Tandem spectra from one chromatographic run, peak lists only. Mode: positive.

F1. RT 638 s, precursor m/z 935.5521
strong (>30%): 503.245
medium (5-30%): 81.070 308.140 323.164 324.171 476.260 492.249 504.248 519.243 520.248 547.229 591.261 606.283 607.254
weak (<5%): 65.989 69.070 95.086 459.217 460.226 473.235 491.208 501.227 505.222 521.242 534.225 565.241 575.256 608.255

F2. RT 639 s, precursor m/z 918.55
strong (>30%): 503.246 531.240 559.235 591.261
medium (5-30%): 459.219 474.202 475.209 476.266 485.235 504.254 513.229 515.246 518.232 519.240 532.246 535.231 541.225 563.269 599.266 627.261 659.287
weak (<5%): 460.227 477.266 486.200 534.220 537.254 547.231 565.248

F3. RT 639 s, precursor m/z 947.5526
strong (>30%): 459.219 472.226 473.234 475.211 476.218 504.210 531.242 532.247 533.252 535.233 536.238 591.260
medium (5-30%): 477.224 503.242 505.220 508.245 515.242 518.230 519.239 521.215 549.203 562.257 563.253 564.241 622.274 651.278 679.276 841.522

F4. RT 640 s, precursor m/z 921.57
strong (>30%): 531.241 532.243 533.246 560.238 592.264
medium (5-30%): 460.222 461.233 476.265 477.267 478.274 485.234 486.239 503.245 504.250 505.256 513.228 514.233 515.244 516.248 517.255 542.227 559.235 561.241 591.260 593.267 600.270 628.264 660.291

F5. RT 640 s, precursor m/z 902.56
strong (>30%): 460.226 492.252 519.239
medium (5-30%): 459.217 461.233 473.234 487.249 503.244 505.221 515.244 520.246 531.239 533.255 547.271 548.279 575.266 591.260 593.276 606.284 635.286 703.349 825.531
weak (<5%): 434.247 477.226 545.256 546.262 574.258 885.551

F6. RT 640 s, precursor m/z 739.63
strong (>30%): 236.149 474.379
medium (5-30%): 58.066 144.102 237.153 456.369 457.371 475.383 482.384 500.395 501.398
weak (<5%): 60.082 162.112 483.388

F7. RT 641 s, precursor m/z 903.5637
strong (>30%): 460.226 461.231 492.253 519.239 520.245
medium (5-30%): 459.218 473.234 493.256 505.221 506.223 515.244 531.239 533.255 547.271 548.276 575.267 591.261 593.277 606.286 635.287 636.286 703.346 825.531 826.537 885.551
weak (<5%): 462.239 503.246 534.260

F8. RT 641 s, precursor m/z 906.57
strong (>30%): 460.224 461.229 462.233 493.256 494.259 506.224 520.243 521.247 827.540
medium (5-30%): 459.217 463.238 474.240 492.253 505.221 507.228 519.238 522.253 532.244 533.250 534.257 535.262 548.276 549.278 594.279 595.282 636.288 637.295 828.542

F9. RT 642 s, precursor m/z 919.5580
strong (>30%): 503.244 531.239 559.233 591.260
medium (5-30%): 459.215 465.227 476.260 477.268 485.233 504.250 513.228 515.244 516.249 532.242 541.223 545.257 560.237 592.263 599.267 659.287
weak (<5%): 460.223 473.237 475.204 486.235 514.232 518.231 627.259 660.288

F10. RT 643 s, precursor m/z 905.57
strong (>30%): 460.224 461.229 462.234 492.252 493.255 519.238 520.242 532.243
medium (5-30%): 459.217 474.238 505.221 506.224 515.242 516.247 521.248 531.239 533.250 534.258 547.270 548.274 560.237 576.267 592.262 593.273 594.277 636.289 826.533 827.537

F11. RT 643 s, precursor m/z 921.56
strong (>30%): 466.232 477.264 503.243 504.248 505.253 531.239 532.242 533.245 560.237 592.263
medium (5-30%): 465.227 476.262 478.272 485.233 486.239 502.232 514.231 515.242 516.247 559.233 561.241 591.260 593.266 788.552 789.563 816.548 833.553 834.551

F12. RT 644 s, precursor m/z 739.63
strong (>30%): 236.149 474.379
medium (5-30%): 58.066 144.102 237.153 456.368 457.371 475.382 482.384 500.394 501.398
weak (<5%): 162.112 483.388 739.629

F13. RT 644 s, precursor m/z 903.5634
strong (>30%): 459.217 460.225 461.231 473.234 492.253 515.244 519.239 520.244 531.239 575.266 825.530
medium (5-30%): 485.233 487.257 493.257 503.245 505.220 532.243 533.255 547.271 548.280 559.234 565.284 591.261 593.276 606.283 625.303 635.286 826.533

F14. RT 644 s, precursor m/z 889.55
strong (>30%): 533.217
medium (5-30%): 487.212 505.222 506.231 517.223 532.243 534.224 543.201 551.229 561.214 593.244 594.282 611.256
weak (<5%): 69.070 459.217 460.222 477.182 488.220 489.233 515.202 518.228 523.237 535.264 552.235 562.214 592.264 595.282 610.275

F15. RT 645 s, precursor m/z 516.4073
strong (>30%): 179.107 444.395
medium (5-30%): 165.091 178.098 180.111 219.138 429.372
weak (<5%): 57.071 177.055 445.398

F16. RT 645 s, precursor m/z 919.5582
strong (>30%): 465.228 476.259 503.244 504.249 531.239 559.234 591.260
medium (5-30%): 420.231 466.232 477.269 485.233 501.227 502.236 513.228 515.244 532.244 537.250 545.257 547.232 560.236 592.262 659.287 787.552 788.556 815.544 817.522 832.549 833.552

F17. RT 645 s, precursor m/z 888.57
strong (>30%): 533.221 534.258 592.267 593.276 594.278
medium (5-30%): 459.216 460.221 461.230 487.206 503.246 505.222 517.220 531.240 532.244 535.262 549.253 550.256 551.229 559.233 560.238 561.211 575.264 595.285 609.270 610.273 827.543 828.546 888.558

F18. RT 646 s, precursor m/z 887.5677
strong (>30%): 533.255 592.268 593.276
medium (5-30%): 459.218 460.223 461.232 473.234 515.244 519.239 531.239 532.245 534.259 549.253 575.264 591.259 594.279 609.271 827.544 887.563
weak (<5%): 63.970 487.253 492.254 503.245 505.221 520.244 559.232 560.239 828.551

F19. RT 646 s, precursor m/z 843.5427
strong (>30%): 503.244 565.245
medium (5-30%): 491.206 492.213 504.247 521.255 522.258 537.250 566.247
weak (<5%): 64.097 477.268 493.266

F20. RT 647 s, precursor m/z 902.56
strong (>30%): 459.217 473.233 487.250 515.244 575.265
medium (5-30%): 460.225 485.234 492.253 503.244 519.237 531.237 533.256 547.272 559.233 591.260 593.276 601.281 660.294 661.302 825.531
weak (<5%): 447.215 461.233 505.222 520.246 543.240 549.249 609.270 885.552

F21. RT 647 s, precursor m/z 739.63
strong (>30%): 236.149 474.379
medium (5-30%): 58.066 144.102 237.153 456.369 457.372 475.383 482.384 500.395 501.398
weak (<5%): 162.113 483.387 739.633

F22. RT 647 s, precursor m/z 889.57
strong (>30%): 533.247 534.261 593.275 594.279 595.282
medium (5-30%): 459.218 460.222 461.232 462.235 473.234 474.239 487.205 488.250 505.223 506.224 516.248 517.227 535.262 561.213 575.266 576.271 592.268 828.548 829.555 889.576
weak (<5%): 520.242 536.267 577.266

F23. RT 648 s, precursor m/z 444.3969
strong (>30%): 179.107
medium (5-30%): 165.091 178.099 180.110 219.138 429.166
weak (<5%): 150.104 430.171

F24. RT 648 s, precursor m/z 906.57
strong (>30%): 460.221 461.226 473.234 474.237 475.240 488.254 516.248 517.251 575.266 576.269 577.272
medium (5-30%): 459.216 462.233 487.251 489.257 504.249 505.252 515.244 518.255 533.247 548.275 549.277 578.275 602.284 603.288 662.303 663.307 827.538

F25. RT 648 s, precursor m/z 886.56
strong (>30%): 533.255 592.268 593.276 827.547
medium (5-30%): 459.218 460.224 461.233 473.234 487.252 515.245 517.262 519.239 547.274 575.266 799.552 809.537
weak (<5%): 492.254 503.245 520.245 531.236 532.247 534.261 535.272 781.542

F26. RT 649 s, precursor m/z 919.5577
strong (>30%): 476.264 503.246 504.251 531.239 559.234 591.261
medium (5-30%): 459.220 474.201 475.207 485.234 513.228 515.247 517.220 518.228 519.240 532.242 534.221 535.227 536.240 537.245 541.223 545.257 553.240 560.236 563.268 592.264 676.287 677.296

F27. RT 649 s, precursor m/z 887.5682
strong (>30%): 459.217 533.255 593.276 827.547 828.550 887.568
medium (5-30%): 460.223 461.232 473.234 474.238 487.252 492.251 515.245 516.248 517.261 519.238 534.259 535.270 547.271 575.266 576.269 592.268 594.279 799.551 809.537 810.542
weak (<5%): 488.256 520.243

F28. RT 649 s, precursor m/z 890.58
strong (>30%): 460.220 461.226 534.260 535.262 593.273 594.279 595.282 829.554 830.555 890.576
medium (5-30%): 459.217 462.234 474.237 475.240 488.254 489.259 516.247 517.255 518.263 533.261 536.267 548.274 576.269 577.272 596.284 801.553 811.542 828.547

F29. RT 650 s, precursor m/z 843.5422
strong (>30%): 503.244 565.244
medium (5-30%): 477.264 491.206 492.213 504.247 521.254 522.258 537.250 566.247
weak (<5%): 69.070

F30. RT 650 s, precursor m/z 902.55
strong (>30%): 459.217 473.233 487.250 515.244 575.265
medium (5-30%): 460.224 492.252 503.244 519.237 531.237 533.255 547.271 601.280 660.293 661.301 825.529
weak (<5%): 447.216 461.234 505.220 520.245 543.239 549.250 559.231 591.259 593.276 823.517 824.519 852.514

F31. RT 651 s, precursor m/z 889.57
strong (>30%): 460.222 533.256 534.259 576.270 593.275 594.280 828.551 829.554 889.575
medium (5-30%): 459.218 461.229 462.236 473.234 474.238 487.250 488.254 515.244 516.248 517.256 518.264 535.263 548.274 575.266 577.273 595.283 800.554 810.539 811.542

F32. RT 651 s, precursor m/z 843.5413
strong (>30%): 503.245 504.248 565.245
medium (5-30%): 477.267 491.208 492.213 505.253 521.256 522.259 537.250 566.249
weak (<5%): 64.094 69.071 538.256

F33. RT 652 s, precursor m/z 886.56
strong (>30%): 459.218 473.234 533.255 575.266 593.276 827.547
medium (5-30%): 460.224 461.233 487.251 492.253 503.244 515.245 517.261 519.238 535.271 547.271 592.268 781.541 799.552 809.537
weak (<5%): 505.218 520.244 531.234 532.247 534.261 811.551 828.550 855.542

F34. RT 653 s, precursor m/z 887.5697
strong (>30%): 459.217 473.233 533.254 575.264 593.275 827.545 828.550 887.568
medium (5-30%): 460.221 461.232 474.236 487.249 488.258 515.244 516.248 517.261 519.235 520.241 532.244 534.258 535.269 547.271 576.268 592.268 594.278 799.548 809.534 810.539

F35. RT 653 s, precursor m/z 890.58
strong (>30%): 460.220 534.257 535.261 594.277 595.282 829.552 830.555 890.575
medium (5-30%): 459.217 461.225 462.233 474.237 475.241 488.252 489.258 516.247 517.251 518.262 533.254 536.266 548.274 576.267 577.271 593.273 596.285 801.555 811.542 812.547

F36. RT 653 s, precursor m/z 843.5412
strong (>30%): 503.245 565.246
medium (5-30%): 477.266 491.207 492.213 504.249 521.256 522.259 537.251 566.248
weak (<5%): 493.268

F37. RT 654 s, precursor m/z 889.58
strong (>30%): 460.222 533.256 534.259 535.264 593.276 594.280 595.283 828.552 829.554 889.575
medium (5-30%): 459.218 461.229 462.236 473.234 474.238 487.251 488.256 516.249 517.258 518.266 548.275 550.255 575.267 576.270 592.268 800.558 810.542 811.544

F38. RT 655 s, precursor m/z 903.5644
strong (>30%): 459.217 460.225 461.231 473.234 492.252 515.245 519.239 520.245 533.255 547.276 575.266
medium (5-30%): 474.240 487.253 493.257 503.245 505.220 516.249 521.252 531.239 548.280 576.269 591.261 593.277 601.284 606.284 607.287 635.286 825.530

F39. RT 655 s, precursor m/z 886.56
strong (>30%): 459.218 533.255 592.268 593.276 827.547
medium (5-30%): 460.224 461.233 473.234 487.251 492.253 503.245 515.245 517.262 519.238 535.275 547.274 549.250 575.266 608.263 609.271 799.553 809.537
weak (<5%): 520.246 531.235 532.247 534.262 781.543 811.552

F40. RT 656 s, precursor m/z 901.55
strong (>30%): 545.219
medium (5-30%): 499.213 500.224 501.233 517.224 518.228 527.209 529.224 530.228 546.222 555.204 563.229 573.214 574.216 605.239
weak (<5%): 69.071 459.219 460.227 519.239 535.235 562.219 577.243

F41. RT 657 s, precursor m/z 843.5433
strong (>30%): 503.245 565.245
medium (5-30%): 477.266 491.206 492.215 504.248 521.255 522.258 537.251 566.246
weak (<5%): 493.265

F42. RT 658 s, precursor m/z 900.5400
strong (>30%): 545.218
medium (5-30%): 499.213 517.224 527.208 529.224 535.235 555.203 561.213 563.229 573.213 605.239
weak (<5%): 69.070 473.193 501.234 516.215 562.219

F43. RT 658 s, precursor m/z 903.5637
strong (>30%): 460.225 492.252 519.238 520.245 545.218 546.220
medium (5-30%): 459.218 461.230 473.239 493.255 499.211 500.217 505.220 517.221 518.227 529.222 530.226 531.233 533.256 547.218 547.273 548.285 573.212 574.214 575.264 593.276 606.290 635.286

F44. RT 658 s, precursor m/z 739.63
strong (>30%): 236.149 474.379
medium (5-30%): 58.066 144.102 237.152 456.368 457.371 475.382 482.385 500.394 501.398
weak (<5%): 162.112 483.388 739.630

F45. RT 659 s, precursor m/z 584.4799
strong (>30%): 165.091 257.154 258.161 523.451
medium (5-30%): 57.071 149.096 164.083 175.076 176.083 177.091 189.091 203.107 204.114 205.086 205.122 217.123 245.154 247.170 259.168 275.165 301.180 319.191 428.366 524.454
weak (<5%): 71.086 85.102 257.181 584.478

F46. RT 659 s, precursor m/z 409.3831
strong (>30%): 81.070 95.086 109.101 121.101 123.117 137.132 149.133
medium (5-30%): 57.071 69.070 83.086 93.070 97.102 107.086 111.117 119.086 133.101 135.117 147.117 161.133 163.148 175.149 177.164 189.164 191.180 203.179 231.211 271.242 409.380

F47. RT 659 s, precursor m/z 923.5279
strong (>30%): 551.205
medium (5-30%): 552.208 569.216 585.208 595.194 596.197 601.243 645.231
weak (<5%): 523.207 525.226 586.217 627.219

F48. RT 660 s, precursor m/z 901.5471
strong (>30%): 545.219
medium (5-30%): 499.213 517.224 518.228 527.209 529.224 530.228 546.222 555.203 563.228 573.214 574.217 605.240
weak (<5%): 69.071 473.191 500.213 501.236 535.235

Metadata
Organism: Euphorbiaceae
MS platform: Q-Exactive Plus
Preparation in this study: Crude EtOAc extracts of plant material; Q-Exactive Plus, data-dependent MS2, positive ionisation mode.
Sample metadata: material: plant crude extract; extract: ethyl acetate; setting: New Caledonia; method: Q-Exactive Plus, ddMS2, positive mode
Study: New Caledonian Euphorbiaceae part1
